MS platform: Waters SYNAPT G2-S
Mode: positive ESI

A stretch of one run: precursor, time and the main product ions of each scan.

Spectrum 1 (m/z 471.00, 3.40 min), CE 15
• 67.0891   58
• 70.0859   55
• 76.9189   58
• 85.8919   55
• 107.9946   100
• 138.0015   70
• 139.8167   55
• 169.9619   58
• 181.1167   64
• 194.0659   58
• 212.9736   70
• 213.9674   55
• 235.0765   70
• 238.7867   58
• 267.9265   70
• 275.9779   58
• 280.9010   85
• 285.8954   67
• 324.0752   58
• 325.2807   58
• 328.0551   58
• 368.8972   91
• 384.1131   79
• 407.2844   61
• 408.1015   70
• 434.6802   58
• 457.3592   88
• 467.1589   94

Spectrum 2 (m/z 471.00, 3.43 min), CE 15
• 56.9567   68
• 81.9092   89
• 99.9048   83
• 127.9930   83
• 141.1642   81
• 149.0692   69
• 178.0852   75
• 178.9485   56
• 178.9552   77
• 186.9222   89
• 196.9227   81
• 202.8432   58
• 210.9559   64
• 220.2460   94
• 225.1025   69
• 227.1047   61
• 248.8724   58
• 257.0293   97
• 257.2040   67
• 257.8885   78
• 276.9328   58
• 295.7374   81
• 355.2433   81
• 364.9818   89
• 373.1377   86
• 388.1363   100
• 426.3058   67
• 469.4828   64

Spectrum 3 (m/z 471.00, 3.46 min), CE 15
• 65.0783   83
• 77.0904   83
• 86.0963   66
• 91.8792   83
• 101.9826   83
• 107.1119   100
• 118.9148   68
• 136.8752   83
• 150.1663   94
• 159.9156   83
• 194.0972   77
• 198.8004   86
• 205.2523   86
• 248.2945   63
• 257.9921   60
• 261.0358   77
• 262.3132   86
• 282.8434   63
• 328.7073   71
• 338.1031   83
• 364.1839   69
• 366.8697   69
• 383.0960   63
• 394.9773   91
• 401.4232   60
• 418.8684   83
• 421.6816   97
• 465.8633   83

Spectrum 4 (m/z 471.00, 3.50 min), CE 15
• 65.8929   94
• 74.0144   65
• 116.1371   63
• 123.0719   67
• 127.0862   59
• 129.1576   61
• 137.1731   65
• 182.0934   61
• 187.2017   61
• 192.0784   61
• 200.9516   59
• 227.2018   61
• 234.0789   63
• 234.8631   57
• 235.0713   63
• 238.2880   59
• 240.9002   100
• 317.9817   63
• 342.0764   67
• 343.9850   65
• 379.7073   71
• 384.2215   63
• 395.8558   59
• 396.0215   65
• 408.8060   59
• 424.8230   84
• 443.0088   67
• 463.1537   59

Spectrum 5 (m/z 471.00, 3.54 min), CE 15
• 65.0596   75
• 68.9322   66
• 92.9906   73
• 113.1164   76
• 117.0740   76
• 165.0343   67
• 172.1015   67
• 194.1590   67
• 216.8272   69
• 220.9781   69
• 221.2327   71
• 234.7620   67
• 240.0007   71
• 248.1274   67
• 268.1092   73
• 270.1994   71
• 286.6988   67
• 288.9201   100
• 290.2520   76
• 306.0778   84
• 346.8961   67
• 378.7517   69
• 390.3105   69
• 390.4722   67
• 395.0282   67
• 423.9829   67
• 426.1899   67
• 455.2320   93

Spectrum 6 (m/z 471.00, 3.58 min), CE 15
• 53.0036   49
• 65.8917   70
• 70.0084   70
• 70.0961   52
• 72.9459   70
• 80.0496   51
• 106.1279   67
• 120.0736   72
• 125.8668   48
• 134.9544   48
• 136.8270   51
• 160.0489   49
• 181.1527   53
• 196.0467   49
• 199.0287   79
• 210.0849   49
• 213.8812   67
• 242.2933   77
• 258.9245   79
• 296.0750   100
• 315.6762   81
• 318.7632   47
• 351.7025   67
• 355.1193   100
• 399.0193   56
• 413.3892   67
• 418.4926   56
• 426.2270   70

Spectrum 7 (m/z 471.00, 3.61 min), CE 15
• 69.9823   80
• 72.9797   81
• 94.1020   95
• 157.1694   78
• 189.1758   81
• 199.1081   68
• 208.0597   95
• 245.1172   59
• 246.9113   76
• 259.1573   62
• 269.1329   65
• 272.9886   78
• 281.7974   76
• 295.0502   66
• 303.0226   57
• 314.8711   59
• 326.1867   62
• 329.9961   57
• 333.2278   78
• 337.0657   70
• 344.2425   78
• 346.2081   81
• 369.0779   97
• 379.0584   100
• 408.9109   62
• 423.1425   72
• 425.4701   73
• 429.8421   78

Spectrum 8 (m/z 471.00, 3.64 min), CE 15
• 76.0958   63
• 82.9131   73
• 90.9623   71
• 98.0616   71
• 158.0680   73
• 166.1114   54
• 177.1204   73
• 177.1850   71
• 183.0166   80
• 195.0485   54
• 197.0895   56
• 200.0233   61
• 219.7486   56
• 242.2355   71
• 245.1114   59
• 258.0757   54
• 275.1039   78
• 314.0565   90
• 331.2651   73
• 346.2953   63
• 348.7037   73
• 373.0362   100
• 376.0963   73
• 386.2607   56
• 387.8844   78
• 429.0150   83
• 453.1121   59
• 453.3324   93

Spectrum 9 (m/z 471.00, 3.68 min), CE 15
• 61.0394   76
• 70.0647   94
• 71.0395   70
• 125.8471   79
• 128.0347   100
• 160.0228   62
• 162.9579   76
• 167.9926   63
• 174.1233   74
• 176.1384   82
• 181.0855   79
• 241.9890   76
• 245.1119   82
• 264.0879   66
• 276.9629   79
• 292.8923   63
• 295.1089   95
• 296.7675   79
• 321.9960   61
• 322.9104   74
• 333.1042   95
• 333.9070   61
• 334.3174   61
• 347.1081   82
• 351.1357   74
• 367.9666   84
• 429.2380   92
• 431.1548   74

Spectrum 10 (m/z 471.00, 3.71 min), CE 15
• 66.9452   68
• 70.0226   66
• 70.0645   93
• 78.9165   64
• 115.8758   68
• 124.1564   64
• 133.1257   64
• 174.0142   73
• 197.0620   70
• 200.0275   64
• 204.1002   68
• 225.0278   66
• 229.1142   82
• 239.9406   64
• 249.8138   66
• 257.1937   75
• 272.8149   64
• 292.1802   69
• 304.1425   100
• 317.0354   68
• 322.1326   66
• 329.1750   68
• 349.3381   66
• 357.8116   66
• 395.0422   70
• 417.3094   65
• 424.7247   75
• 465.7209   68

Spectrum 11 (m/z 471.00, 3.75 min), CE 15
• 69.8951   70
• 80.0358   58
• 123.0338   91
• 147.1423   70
• 150.0527   65
• 172.0431   63
• 174.8285   56
• 175.9909   55
• 188.1021   75
• 227.0346   72
• 234.9057   89
• 267.7735   72
• 281.1682   77
• 301.1535   87
• 301.3740   67
• 301.9891   77
• 307.3193   59
• 315.3719   58
• 321.2733   70
• 331.9624   70
• 335.0051   77
• 344.2907   55
• 428.0894   100
• 434.4368   58
• 441.1433   75
• 441.4122   70
• 447.0954   75
• 453.0843   63

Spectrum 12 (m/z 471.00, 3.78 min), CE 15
• 62.9914   46
• 64.0416   46
• 75.0516   62
• 99.1096   44
• 136.9555   48
• 138.9553   60
• 145.9890   69
• 151.9541   62
• 156.0198   51
• 161.0466   65
• 169.2105   65
• 181.8385   42
• 224.2027   75
• 225.8394   58
• 226.0813   62
• 239.8314   44
• 243.8973   100
• 252.0028   77
• 342.9787   48
• 353.8631   83
• 360.6960   42
• 366.2515   52
• 395.7765   62
• 412.9935   67
• 413.0338   53
• 418.0345   42
• 430.8116   65
• 467.4231   71

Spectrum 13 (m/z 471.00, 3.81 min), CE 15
• 55.9503   60
• 56.0092   58
• 67.8793   58
• 68.0570   60
• 68.9143   65
• 78.9334   56
• 140.8263   60
• 141.9569   58
• 157.8315   60
• 160.1397   56
• 169.9695   56
• 170.0139   54
• 174.8844   56
• 200.1094   58
• 203.0118   81
• 223.0037   42
• 234.1136   56
• 247.0799   100
• 292.9367   52
• 294.2964   60
• 294.9860   46
• 344.1147   44
• 396.9587   46
• 403.9960   48
• 407.8033   62
• 415.0287   73
• 437.6887   58
• 461.0198   44

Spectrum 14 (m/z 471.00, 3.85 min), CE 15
• 64.9988   85
• 65.9008   91
• 65.9751   94
• 67.9824   88
• 100.0202   97
• 113.0906   91
• 114.9784   91
• 168.9312   88
• 183.0246   73
• 186.0883   100
• 190.1696   100
• 221.8616   88
• 245.1142   73
• 252.9563   94
• 254.0315   94
• 299.8885   97
• 311.7357   94
• 314.1430   91
• 321.8428   94
• 342.7321   88
• 343.3138   91
• 343.8775   88
• 361.0488   85
• 362.1363   98
• 378.2795   91
• 384.8853   94
• 405.7729   88
• 423.1670   91

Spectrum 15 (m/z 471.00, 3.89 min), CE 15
• 65.8857   57
• 70.0642   57
• 88.1074   57
• 94.8686   58
• 105.8983   57
• 136.0620   57
• 138.0559   55
• 176.8471   61
• 179.9705   57
• 181.1726   45
• 204.9661   68
• 210.8936   49
• 213.8454   52
• 214.8667   70
• 229.7784   66
• 231.1407   57
• 248.1123   47
• 258.9211   57
• 278.9414   58
• 282.0334   62
• 295.0713   81
• 305.0539   55
• 336.3553   55
• 349.6891   57
• 355.1640   100
• 418.8370   57
• 455.9362   47
• 466.7224   55

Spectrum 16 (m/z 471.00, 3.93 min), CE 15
• 68.9744   41
• 77.9487   46
• 86.0418   47
• 97.9140   43
• 106.9586   44
• 125.9705   44
• 145.8736   41
• 154.9402   48
• 164.1139   44
• 185.9136   43
• 230.0847   38
• 245.1132   100
• 248.3035   48
• 271.8944   50
• 295.0720   100
• 299.8618   43
• 327.2113   43
• 335.6901   48
• 337.9960   44
• 344.9488   63
• 346.7065   41
• 357.0659   40
• 372.9305   36
• 408.6917   35
• 408.9067   41
• 414.0143   37
• 431.8226   41
• 469.4321   36

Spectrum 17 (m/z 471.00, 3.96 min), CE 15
• 68.9409   39
• 79.1151   48
• 85.1207   42
• 106.9055   48
• 129.1122   48
• 132.8825   45
• 140.1358   48
• 147.1119   63
• 170.8345   48
• 174.1062   50
• 174.9308   48
• 178.0912   39
• 178.9038   55
• 192.0961   39
• 209.0886   51
• 212.1224   48
• 277.0582   58
• 281.9828   50
• 295.0699   100
• 295.0788   75
• 295.0939   37
• 329.3644   47
• 330.9004   50
• 369.2007   48
• 419.1848   47
• 420.8044   47
• 434.1051   45
• 466.7445   48

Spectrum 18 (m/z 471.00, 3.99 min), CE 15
• 97.9806   64
• 119.0936   69
• 157.0723   67
• 167.0806   69
• 172.9405   60
• 193.0263   67
• 195.0755   62
• 223.0249   69
• 229.9665   60
• 245.1158   96
• 257.0152   53
• 275.0930   100
• 284.1339   60
• 291.1349   67
• 294.3174   69
• 303.3413   78
• 309.0175   64
• 312.0113   87
• 321.8978   55
• 325.9987   64
• 338.7941   64
• 374.0208   67
• 389.0550   53
• 391.0536   62
• 396.4654   58
• 420.7673   67
• 435.3333   62
• 438.0716   64

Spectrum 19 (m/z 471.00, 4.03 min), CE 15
• 56.9598   46
• 61.9616   49
• 71.9254   48
• 122.0105   65
• 127.8880   46
• 129.0807   49
• 140.8851   46
• 154.8343   54
• 155.0458   78
• 157.0570   48
• 179.8731   46
• 184.1440   54
• 187.0697   52
• 198.9475   77
• 199.9839   52
• 234.1142   51
• 242.0563   46
• 253.0937   60
• 255.0261   100
• 276.2796   46
• 295.0745   69
• 329.0712   46
• 345.1629   68
• 370.0368   49
• 374.7709   51
• 414.7819   49
• 428.2583   49
• 436.7198   48

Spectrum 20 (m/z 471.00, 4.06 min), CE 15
• 70.0665   30
• 115.9421   43
• 136.9310   33
• 150.0057   27
• 150.0799   100
• 187.0727   43
• 192.8860   33
• 193.0977   30
• 199.9883   41
• 234.0798   25
• 236.7376   29
• 263.0675   31
• 278.0630   25
• 281.9723   29
• 291.0312   33
• 296.1276   27
• 296.1344   46
• 298.0900   33
• 317.1946   29
• 329.6749   39
• 360.1658   27
• 380.0681   27
• 390.9835   28
• 398.1847   27
• 399.2152   30
• 409.0135   47
• 439.1837   29
• 443.7945   27

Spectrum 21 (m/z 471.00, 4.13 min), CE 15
• 65.0513   39
• 67.0427   41
• 67.9165   44
• 70.0647   100
• 74.0062   49
• 95.0485   39
• 126.9408   40
• 127.0589   40
• 127.0879   43
• 137.1246   62
• 155.0464   75
• 168.0519   45
• 168.8850   40
• 171.0760   64
• 187.0707   89
• 188.9443   40
• 189.0910   39
• 223.8437   41
• 226.1174   44
• 242.9920   44
• 269.8501   40
• 274.1526   59
• 278.1171   41
• 279.0180   47
• 338.6817   40
• 389.1299   40
• 407.1958   40
• 411.2341   40

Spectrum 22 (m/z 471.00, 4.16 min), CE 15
• 57.9826   50
• 68.9841   58
• 79.9550   56
• 87.1010   87
• 92.9808   63
• 94.0457   90
• 96.0421   60
• 107.0248   54
• 112.0536   48
• 113.0549   71
• 115.0845   65
• 128.0881   71
• 179.1951   58
• 188.9372   56
• 212.0859   56
• 237.9967   56
• 243.9418   81
• 259.0323   63
• 277.0538   50
• 293.0277   52
• 311.7736   56
• 349.2631   60
• 357.0109   58
• 357.1403   100
• 391.1354   52
• 409.1990   52
• 419.2237   54
• 430.3763   60

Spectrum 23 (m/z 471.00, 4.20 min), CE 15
• 70.9108   64
• 75.8800   73
• 96.9204   69
• 120.0825   67
• 145.0161   64
• 171.0779   84
• 175.9294   67
• 192.9922   64
• 201.0061   89
• 201.0110   76
• 201.9920   67
• 207.1785   64
• 251.2189   64
• 255.0397   69
• 278.0625   78
• 297.1219   100
• 301.1503   67
• 307.2781   67
• 329.1681   67
• 338.9324   64
• 350.3826   69
• 355.8348   64
• 378.9186   73
• 384.1359   80
• 392.3146   67
• 396.3777   64
• 409.7461   73
• 420.2884   64

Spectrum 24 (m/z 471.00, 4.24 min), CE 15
• 56.9724   48
• 64.9051   48
• 70.0645   46
• 90.0802   49
• 128.1154   57
• 151.0609   100
• 156.8550   54
• 185.9056   69
• 210.1002   56
• 214.0172   46
• 214.0491   59
• 222.0300   48
• 242.1824   52
• 259.8346   52
• 276.0945   56
• 278.0733   57
• 281.7906   49
• 283.0816   48
• 283.2804   55
• 292.6897   46
• 292.9469   52
• 328.9807   82
• 337.7288   46
• 349.9674   49
• 393.0683   64
• 395.0138   49
• 416.4854   51
• 429.9595   48

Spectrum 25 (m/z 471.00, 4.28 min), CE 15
• 66.8879   74
• 77.9488   72
• 114.0693   84
• 117.0242   100
• 126.9788   74
• 131.8324   63
• 140.9568   72
• 144.1356   72
• 162.8310   67
• 169.9445   65
• 186.9663   77
• 189.0868   74
• 195.7934   67
• 201.0071   77
• 224.1698   65
• 240.8966   63
• 295.0739   74
• 295.0894   79
• 321.2908   74
• 325.1209   67
• 331.7068   72
• 334.3319   63
• 347.7504   77
• 354.3600   65
• 357.7770   67
• 361.8382   72
• 440.1847   65
• 453.9496   67

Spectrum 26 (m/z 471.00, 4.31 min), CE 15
• 65.0785   61
• 91.0846   57
• 113.1095   63
• 165.0233   59
• 167.0508   57
• 172.0995   49
• 181.9885   57
• 216.1837   63
• 228.7634   57
• 229.2874   57
• 232.9581   61
• 239.1383   59
• 254.9975   82
• 278.0465   57
• 280.0043   57
• 296.1024   75
• 298.2613   59
• 310.1213   63
• 322.9952   100
• 323.8446   55
• 325.1490   69
• 328.9355   59
• 341.8816   57
• 385.3934   59
• 416.1729   59
• 418.7314   57
• 450.0546   57
• 459.4521   57

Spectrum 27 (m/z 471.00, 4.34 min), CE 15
• 75.0119   67
• 95.1070   63
• 114.8612   61
• 115.0872   69
• 126.0291   71
• 159.0069   65
• 172.0836   59
• 175.0479   53
• 184.9375   59
• 185.8647   61
• 187.1107   59
• 214.8781   59
• 215.0061   63
• 227.1197   61
• 242.2192   80
• 263.0695   59
• 288.1368   53
• 294.8902   67
• 299.1786   55
• 307.0953   55
• 329.9276   61
• 336.9817   86
• 337.8199   57
• 343.1591   80
• 356.7328   63
• 383.1914   100
• 384.1667   63
• 429.2065   65

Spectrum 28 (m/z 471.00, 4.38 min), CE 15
• 84.0435   58
• 102.9378   73
• 109.0375   66
• 111.8536   58
• 124.0165   62
• 127.0490   69
• 128.8284   73
• 133.8505   65
• 141.1641   62
• 164.8606   62
• 193.9270   60
• 196.0308   65
• 201.1472   65
• 228.0307   60
• 243.0313   67
• 336.3618   65
• 340.0348   62
• 345.8432   65
• 353.6591   60
• 356.7783   100
• 388.7342   60
• 394.9662   60
• 415.7712   92
• 420.7316   67
• 420.8887   67
• 422.3172   62
• 426.1674   73
• 445.9308   60

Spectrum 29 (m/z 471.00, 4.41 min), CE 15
• 64.9965   55
• 70.0655   61
• 72.9587   55
• 79.8984   69
• 86.0954   76
• 87.9459   64
• 101.9992   56
• 109.0406   100
• 114.1210   53
• 127.9333   56
• 165.0570   60
• 166.0888   64
• 221.7676   56
• 225.1261   56
• 266.0982   55
• 280.0707   60
• 294.9788   78
• 295.0646   72
• 309.3749   55
• 327.3590   89
• 333.8199   58
• 341.1347   56
• 359.0461   58
• 381.9722   71
• 389.3467   55
• 416.9411   55
• 437.1667   55
• 462.7668   56

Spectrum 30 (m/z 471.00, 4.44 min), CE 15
• 82.0747   76
• 86.0323   71
• 92.1100   73
• 103.0202   77
• 115.8645   73
• 123.1355   71
• 135.8639   71
• 138.9358   70
• 142.0108   98
• 161.0760   78
• 172.9536   73
• 181.0530   73
• 209.9772   85
• 220.9561   68
• 225.0170   100
• 236.0362   68
• 246.2549   71
• 266.0344   68
• 271.0447   68
• 276.9552   68
• 287.7094   73
• 292.2347   73
• 333.8435   76
• 343.8700   71
• 382.6570   73
• 400.6944   68
• 432.8938   78
• 452.1736   73

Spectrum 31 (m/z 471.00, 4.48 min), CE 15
• 64.9584   76
• 65.0070   84
• 67.0527   84
• 68.0848   79
• 82.8838   76
• 84.0893   92
• 88.0836   76
• 99.9198   79
• 113.8849   100
• 118.0868   82
• 122.0592   89
• 124.1287   84
• 185.0603   76
• 235.0917   79
• 239.1021   76
• 254.9220   74
• 255.1476   74
• 259.1715   82
• 267.7825   79
• 294.7263   82
• 315.3411   79
• 320.6584   82
• 333.7416   79
• 346.9732   82
• 377.1236   82
• 383.1765   79
• 404.3661   84
• 429.1302   79

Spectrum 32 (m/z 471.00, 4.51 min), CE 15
• 67.0831   75
• 83.9726   77
• 98.9315   70
• 129.1029   77
• 134.9317   75
• 148.0307   67
• 156.9459   55
• 164.0841   65
• 165.0541   55
• 166.0976   85
• 170.8801   73
• 192.8137   95
• 195.1127   65
• 196.0679   98
• 199.8990   73
• 213.1195   83
• 223.9112   60
• 226.1375   52
• 257.1570   73
• 279.1459   83
• 322.9691   75
• 387.9338   88
• 409.6600   58
• 414.3716   77
• 428.0635   100
• 431.3253   75
• 462.3311   61
• 468.4803   58

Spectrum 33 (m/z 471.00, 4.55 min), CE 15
• 68.0678   27
• 93.8599   31
• 95.8983   27
• 102.0644   25
• 104.9422   29
• 107.8784   28
• 110.9441   30
• 120.8954   22
• 126.8844   27
• 127.0568   29
• 130.0499   100
• 131.0511   25
• 140.0158   22
• 199.0676   23
• 205.2037   27
• 207.1532   30
• 234.9094   28
• 236.0504   33
• 275.0856   38
• 291.0735   26
• 292.8117   22
• 292.9581   40
• 298.8474   29
• 324.3218   28
• 325.1491   31
• 337.1894   25
• 350.3807   25
• 423.4194   29

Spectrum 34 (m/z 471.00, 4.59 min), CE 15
• 56.9506   43
• 69.0747   44
• 70.0839   43
• 71.9281   43
• 74.0076   87
• 83.1161   43
• 105.1252   41
• 122.0720   43
• 122.0908   46
• 123.0534   71
• 126.8545   44
• 136.0934   46
• 168.0376   60
• 172.0633   90
• 196.0087   84
• 210.0197   43
• 218.9758   45
• 243.0970   97
• 246.0638   74
• 253.7686   44
• 264.1278   51
• 294.0138   44
• 332.3670   43
• 351.1677   53
• 358.1170   100
• 370.1233   54
• 395.0599   60
• 469.1339   44

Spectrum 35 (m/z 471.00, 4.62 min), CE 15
• 64.0377   43
• 66.8947   39
• 102.1177   38
• 117.0733   39
• 123.0295   36
• 127.8751   40
• 152.0155   47
• 173.0656   100
• 180.0639   39
• 181.7851   38
• 182.0213   38
• 210.0406   38
• 243.0950   100
• 244.9183   38
• 246.0628   38
• 300.0223   36
• 325.0250   45
• 329.0977   44
• 338.1251   41
• 341.0960   56
• 349.7807   39
• 351.1761   39
• 358.1128   43
• 358.3824   39
• 365.9184   38
• 377.2390   44
• 438.1036   40
• 463.2072   39

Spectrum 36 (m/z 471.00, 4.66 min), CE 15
• 60.9006   54
• 69.8791   46
• 76.9376   46
• 93.0017   51
• 96.1175   49
• 99.1018   51
• 100.0735   52
• 110.0193   49
• 110.0631   48
• 143.0321   65
• 165.0682   46
• 169.0449   51
• 170.8960   57
• 176.9805   49
• 178.0008   65
• 213.1232   65
• 236.1044   48
• 243.1002   59
• 245.7680   48
• 249.0165   54
• 266.7648   48
• 294.0976   46
• 312.1974   48
• 315.1660   49
• 358.1211   52
• 405.4069   49
• 412.0836   48
• 413.0908   100

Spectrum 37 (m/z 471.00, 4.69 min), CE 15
• 97.0246   40
• 116.0713   77
• 118.8393   40
• 125.0703   50
• 128.1142   39
• 143.0336   47
• 159.9125   43
• 170.0260   45
• 184.0471   39
• 209.1028   61
• 217.7888   40
• 223.9731   40
• 229.1022   53
• 238.0780   57
• 238.0935   57
• 243.0938   100
• 252.0918   57
• 279.7025   45
• 283.0722   43
• 286.1557   40
• 298.9986   44
• 321.7873   40
• 328.1362   48
• 334.9699   49
• 351.1683   88
• 358.1167   48
• 358.1237   58
• 415.1030   39

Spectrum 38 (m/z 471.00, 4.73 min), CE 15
• 51.9456   45
• 65.9220   45
• 70.0672   44
• 79.0431   47
• 82.0137   45
• 99.0205   50
• 128.1624   48
• 134.8223   44
• 150.1275   53
• 167.0674   45
• 179.9992   48
• 195.0690   44
• 196.1125   56
• 213.2203   45
• 241.9385   45
• 251.0636   53
• 258.8854   44
• 268.1277   44
• 272.0976   47
• 273.9592   44
• 280.2260   42
• 307.0651   92
• 334.1344   42
• 339.6512   48
• 395.9312   47
• 397.8362   44
• 409.1306   45
• 453.2072   100

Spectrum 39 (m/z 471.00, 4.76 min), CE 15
• 59.0171   52
• 64.9913   100
• 66.9373   66
• 84.0795   61
• 86.0017   66
• 122.0081   70
• 123.9522   68
• 136.8640   62
• 142.8373   68
• 158.9637   75
• 166.0192   55
• 170.0444   75
• 180.1211   64
• 183.1815   70
• 183.9144   64
• 213.1213   59
• 223.0666   84
• 248.0584   59
• 265.9653   52
• 269.1267   95
• 295.8078   64
• 304.1677   54
• 340.1287   54
• 355.9958   54
• 361.1069   66
• 368.9692   70
• 382.4159   68
• 391.7328   66

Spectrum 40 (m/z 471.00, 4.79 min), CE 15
• 110.9025   58
• 122.0708   44
• 131.0481   56
• 142.0350   60
• 178.9297   54
• 184.9994   50
• 186.0937   52
• 193.0242   48
• 208.7775   60
• 219.1989   54
• 227.1041   71
• 234.1754   58
• 235.8582   62
• 255.7200   56
• 256.0538   100
• 267.1155   65
• 269.1527   48
• 273.3445   44
• 296.0199   54
• 313.1730   52
• 340.0190   46
• 342.7039   54
• 347.7405   62
• 378.8781   58
• 409.1299   47
• 419.9762   44
• 435.4682   58
• 465.0955   60

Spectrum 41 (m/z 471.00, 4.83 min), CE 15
• 79.9939   34
• 89.0853   54
• 110.0748   36
• 131.0423   50
• 131.8785   36
• 133.1405   52
• 192.0533   50
• 196.0406   36
• 196.9738   50
• 288.2364   44
• 292.0971   61
• 294.8632   54
• 296.1353   48
• 303.1105   38
• 343.8264   39
• 357.0783   43
• 370.7673   52
• 378.1364   46
• 387.2467   55
• 388.9737   36
• 400.1151   38
• 409.0902   41
• 420.2663   36
• 430.4678   41
• 431.0712   100
• 434.2009   52
• 457.1818   36
• 467.8070   36

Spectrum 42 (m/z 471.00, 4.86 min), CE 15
• 74.0128   83
• 90.8642   81
• 91.0505   71
• 115.0050   69
• 117.8795   69
• 122.0692   100
• 126.8857   76
• 153.1012   76
• 159.9215   73
• 182.8284   74
• 194.0179   67
• 202.0920   64
• 209.0893   83
• 214.0209   76
• 219.0211   67
• 260.1288   62
• 275.0647   71
• 292.2943   69
• 297.0833   98
• 300.0477   62
• 305.0892   64
• 310.9301   71
• 354.1195   76
• 354.2122   69
• 355.1278   71
• 423.2452   71
• 427.1967   64
• 457.6621   71

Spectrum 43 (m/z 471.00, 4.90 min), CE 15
• 88.8978   25
• 122.0577   27
• 130.0226   28
• 135.1409   29
• 155.1200   25
• 174.1273   25
• 191.0614   39
• 206.1192   27
• 225.0832   34
• 225.0925   34
• 227.1025   32
• 238.9953   26
• 242.1414   29
• 242.9836   27
• 280.1802   26
• 281.0378   24
• 301.1543   30
• 304.9348   27
• 325.0956   29
• 326.8795   24
• 330.3303   24
• 341.1342   36
• 348.1006   28
• 418.7348   25
• 425.1699   28
• 427.1935   100
• 448.4736   26
• 450.8341   26

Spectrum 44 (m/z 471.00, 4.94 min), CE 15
• 67.0027   35
• 68.9379   36
• 88.0778   40
• 96.0630   36
• 97.0407   43
• 123.0528   74
• 132.9461   35
• 152.0325   36
• 156.0768   41
• 165.0682   37
• 181.0474   42
• 183.9261   36
• 199.1076   55
• 213.1215   41
• 238.0826   72
• 243.0357   43
• 249.1850   40
• 316.8240   40
• 333.0433   35
• 340.1180   48
• 351.1646   48
• 358.1200   100
• 361.7313   43
• 372.9316   54
• 389.1167   39
• 420.9301   36
• 427.0295   36
• 445.0071   36

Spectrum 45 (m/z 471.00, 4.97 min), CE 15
• 70.0318   36
• 95.0502   36
• 96.0803   39
• 98.9687   38
• 106.1468   38
• 116.0692   62
• 123.0541   41
• 136.0754   100
• 160.0277   55
• 162.0571   63
• 181.9088   38
• 195.1282   45
• 203.0219   35
• 205.0857   42
• 213.1214   56
• 223.1594   35
• 223.2283   35
• 225.8490   36
• 248.0793   36
• 288.9340   36
• 307.0706   41
• 323.9623   46
• 326.0812   42
• 349.2500   36
• 376.1469   38
• 390.8042   39
• 405.8109   35
• 419.9896   35

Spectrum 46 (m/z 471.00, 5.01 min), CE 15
• 65.9532   55
• 70.0666   56
• 71.8913   45
• 76.0762   52
• 77.8892   41
• 122.0273   48
• 125.9077   53
• 129.1033   67
• 130.0708   44
• 136.1150   39
• 141.1021   60
• 164.0845   65
• 166.0965   94
• 167.9453   41
• 170.0242   44
• 179.0380   100
• 185.0912   49
• 218.1584   53
• 221.0944   53
• 293.0965   44
• 296.1237   41
• 296.1487   51
• 305.9903   39
• 343.3521   55
• 423.1357   44
• 424.9629   41
• 449.9548   51
• 453.4451   55

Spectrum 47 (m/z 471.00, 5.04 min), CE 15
• 96.0460   72
• 137.0444   80
• 142.9704   74
• 157.0969   56
• 159.0758   88
• 165.0626   67
• 166.9529   67
• 171.0774   76
• 172.0375   52
• 176.9671   67
• 213.1277   85
• 222.1126   100
• 232.9986   70
• 239.2745   52
• 247.0235   57
• 252.9539   65
• 278.1031   70
• 288.1199   59
• 326.0229   63
• 343.0296   63
• 349.9724   54
• 363.2016   52
• 387.7180   65
• 429.4432   63
• 432.8020   65
• 446.8853   65
• 452.9388   67
• 453.7197   57

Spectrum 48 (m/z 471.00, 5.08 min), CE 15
• 60.9567   72
• 84.9313   68
• 87.9293   63
• 130.9800   70
• 135.1035   75
• 142.0943   59
• 171.0224   59
• 183.9560   66
• 188.1007   50
• 194.9717   59
• 194.9980   53
• 200.1051   61
• 211.1098   75
• 229.1342   59
• 244.7487   64
• 245.8395   66
• 269.0228   70
• 270.1065   66
• 295.0717   61
• 367.3718   68
• 399.1003   70
• 402.1332   100
• 434.0211   50
• 436.1271   66
• 437.7925   68
• 443.2184   100
• 456.7086   55
• 466.0927   59

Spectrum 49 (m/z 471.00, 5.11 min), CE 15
• 59.9216   28
• 70.0662   100
• 93.0582   20
• 96.1054   21
• 99.0957   22
• 110.0688   26
• 110.0897   22
• 126.8383   18
• 131.0201   29
• 158.0914   26
• 171.1130   18
• 180.0434   19
• 200.1198   23
• 213.1233   84
• 230.8896   19
• 231.0935   19
• 257.2649   18
• 270.9372   22
• 273.0639   32
• 295.0876   19
• 299.7466   21
• 325.8846   21
• 329.3543   20
• 381.3831   19
• 391.1406   18
• 417.8876   18
• 420.0036   27
• 449.5382   18

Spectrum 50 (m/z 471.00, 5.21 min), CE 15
• 70.0644   49
• 73.0343   45
• 94.0584   44
• 99.0994   38
• 116.0714   61
• 134.0418   39
• 140.0861   49
• 155.0844   55
• 164.1671   39
• 174.0206   48
• 178.0906   44
• 187.8780   55
• 213.1219   78
• 213.1286   100
• 239.0956   79
• 244.0102   42
• 268.8882   45
• 282.2106   41
• 293.2726   44
• 343.2875   48
• 346.2066   44
• 352.2027   42
• 401.8786   45
• 404.7063   41
• 433.4128   45
• 433.7617   41
• 441.0987   47
• 458.1308   42

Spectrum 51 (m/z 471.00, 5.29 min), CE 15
• 67.9352   59
• 70.0653   100
• 89.0549   41
• 105.0501   43
• 116.0712   84
• 118.0540   46
• 120.0449   43
• 129.1015   60
• 131.8562   41
• 137.0387   53
• 143.8801   41
• 161.0771   53
• 176.0556   76
• 187.0726   41
• 213.1253   81
• 275.7024   83
• 278.1337   43
• 286.1758   54
• 296.0990   64
• 308.1587   77
• 309.9867   61
• 317.0258   74
• 330.1197   43
• 346.1907   67
• 354.3272   63
• 361.8207   43
• 391.0207   76
• 402.0760   47
